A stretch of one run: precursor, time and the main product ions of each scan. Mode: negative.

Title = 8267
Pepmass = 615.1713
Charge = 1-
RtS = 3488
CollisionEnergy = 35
M/Z	Rel. Int. [%]
307.1707	11
325.2527	8
425.1740	6
427.1950	35
451.1719	11
469.2869	63
471.1658	100
509.2605	11
513.1279	22
553.2353	16
END

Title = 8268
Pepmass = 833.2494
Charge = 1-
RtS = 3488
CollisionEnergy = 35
M/Z	Rel. Int. [%]
788.2272	7
789.2173	100
814.3472	4
END

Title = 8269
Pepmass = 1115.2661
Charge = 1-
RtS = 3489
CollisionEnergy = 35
M/Z	Rel. Int. [%]
1027.0869	100
1028.7330	5
1070.7723	17
1071.5232	4
END

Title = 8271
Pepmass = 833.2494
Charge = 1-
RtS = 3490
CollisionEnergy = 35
M/Z	Rel. Int. [%]
790.2618	100
816.3462	4
END

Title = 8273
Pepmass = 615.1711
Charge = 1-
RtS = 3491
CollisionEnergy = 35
M/Z	Rel. Int. [%]
307.1362	14
325.1464	8
349.2581	6
427.2380	29
451.2590	14
469.2988	57
471.0755	100
509.2830	9
513.1657	21
553.2242	12
END

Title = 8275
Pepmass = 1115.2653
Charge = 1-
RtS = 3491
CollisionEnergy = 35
M/Z	Rel. Int. [%]
1027.0612	100
1070.6812	16
1071.3594	19
END

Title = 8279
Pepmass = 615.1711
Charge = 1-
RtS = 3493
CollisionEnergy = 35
M/Z	Rel. Int. [%]
307.1541	13
325.1145	8
349.2234	7
427.1947	25
451.1468	11
469.1349	47
471.2113	100
509.2955	8
513.1651	18
553.1680	12
END

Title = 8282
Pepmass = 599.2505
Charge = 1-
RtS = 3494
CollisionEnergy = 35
M/Z	Rel. Int. [%]
509.3493	7
527.3232	11
555.3117	100
581.2664	20
END

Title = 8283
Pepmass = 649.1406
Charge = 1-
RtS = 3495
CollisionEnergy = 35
M/Z	Rel. Int. [%]
547.3366	6
589.3214	8
605.1910	100
631.4053	9
END

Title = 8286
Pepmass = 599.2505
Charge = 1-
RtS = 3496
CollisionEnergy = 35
M/Z	Rel. Int. [%]
509.2553	7
527.3339	9
555.3128	100
581.2076	21
END

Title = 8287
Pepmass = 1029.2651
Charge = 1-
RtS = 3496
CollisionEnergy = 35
M/Z	Rel. Int. [%]
985.1755	100
END

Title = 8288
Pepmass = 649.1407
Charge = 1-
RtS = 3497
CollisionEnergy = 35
M/Z	Rel. Int. [%]
605.1197	100
630.1926	5
631.3168	15
END

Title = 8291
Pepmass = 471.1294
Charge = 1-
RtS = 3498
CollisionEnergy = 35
M/Z	Rel. Int. [%]
144.9904	7
163.0321	53
307.1785	100
325.1724	42
427.1967	30
END

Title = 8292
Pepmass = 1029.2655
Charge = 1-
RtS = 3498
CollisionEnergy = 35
M/Z	Rel. Int. [%]
985.1433	100
END

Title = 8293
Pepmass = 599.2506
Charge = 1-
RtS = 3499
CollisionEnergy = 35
M/Z	Rel. Int. [%]
509.2751	6
527.3224	10
555.2672	100
581.2387	21
END

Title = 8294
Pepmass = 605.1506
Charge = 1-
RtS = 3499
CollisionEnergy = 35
M/Z	Rel. Int. [%]
269.0811	100
443.0788	5
473.2516	31
545.2374	42
563.1342	80
END

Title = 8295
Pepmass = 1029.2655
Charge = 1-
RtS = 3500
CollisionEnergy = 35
M/Z	Rel. Int. [%]
291.2223	4
986.1752	100
END

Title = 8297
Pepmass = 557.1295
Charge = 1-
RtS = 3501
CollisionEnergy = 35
M/Z	Rel. Int. [%]
513.0947	100
END

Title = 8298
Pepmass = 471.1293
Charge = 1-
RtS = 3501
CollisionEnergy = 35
M/Z	Rel. Int. [%]
145.0906	6
163.0721	57
307.0605	100
325.1045	54
427.1367	31
END

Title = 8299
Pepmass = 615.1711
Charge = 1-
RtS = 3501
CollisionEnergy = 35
M/Z	Rel. Int. [%]
307.1693	9
427.4150	12
428.2993	26
452.2290	9
469.1834	21
470.1993	50
471.3387	42
472.1707	100
514.2663	17
554.2126	14
END

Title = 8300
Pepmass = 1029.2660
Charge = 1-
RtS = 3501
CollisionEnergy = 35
M/Z	Rel. Int. [%]
985.1211	100
END

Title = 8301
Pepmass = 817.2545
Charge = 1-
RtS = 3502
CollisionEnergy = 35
M/Z	Rel. Int. [%]
284.0734	26
299.1349	46
545.1696	28
563.3065	30
603.3089	45
617.1666	77
635.1852	21
773.1880	100
798.1335	17
799.4405	14
END

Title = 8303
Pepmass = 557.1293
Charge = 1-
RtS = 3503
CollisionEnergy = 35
M/Z	Rel. Int. [%]
513.1205	100
END

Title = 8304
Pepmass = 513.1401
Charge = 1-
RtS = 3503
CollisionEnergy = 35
M/Z	Rel. Int. [%]
163.0135	43
325.1420	8
349.1046	100
367.1311	5
469.1938	43
END

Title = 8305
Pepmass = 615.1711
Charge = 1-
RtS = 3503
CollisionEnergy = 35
M/Z	Rel. Int. [%]
307.0756	10
308.1527	12
428.2272	28
452.2563	10
469.1931	20
470.2550	47
471.3073	45
472.1553	100
514.1952	22
554.1569	16
END

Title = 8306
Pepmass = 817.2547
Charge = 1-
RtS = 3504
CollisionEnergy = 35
M/Z	Rel. Int. [%]
284.1183	23
299.1736	49
545.0952	34
603.2003	27
617.3013	62
619.1429	17
635.1635	18
773.2822	100
785.3304	14
799.1041	26
END

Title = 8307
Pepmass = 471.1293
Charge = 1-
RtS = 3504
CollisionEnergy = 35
M/Z	Rel. Int. [%]
145.0672	5
163.0594	69
164.0300	36
307.1055	81
308.2479	100
325.1219	39
326.2422	50
427.1126	8
428.2560	51
END

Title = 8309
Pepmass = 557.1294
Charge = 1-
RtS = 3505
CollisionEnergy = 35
M/Z	Rel. Int. [%]
513.0954	100
END

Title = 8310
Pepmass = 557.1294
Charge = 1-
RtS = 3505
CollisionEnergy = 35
M/Z	Rel. Int. [%]
513.1176	100
514.0715	21
535.1887	5
END

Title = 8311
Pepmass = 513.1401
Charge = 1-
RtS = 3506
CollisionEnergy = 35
M/Z	Rel. Int. [%]
162.9473	41
325.1344	6
349.2023	100
469.2469	43
END

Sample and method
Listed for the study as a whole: Petroselinum crispum, blank sample
Mass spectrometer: LTQ-FT (Thermo Fisher Scientific)
Sample: organism: Petroselinum crispum; cultivar: Paramount; treatment: greenhouse grown; tissue: shoot
Study: LC-MS analysis of parsley
Accession: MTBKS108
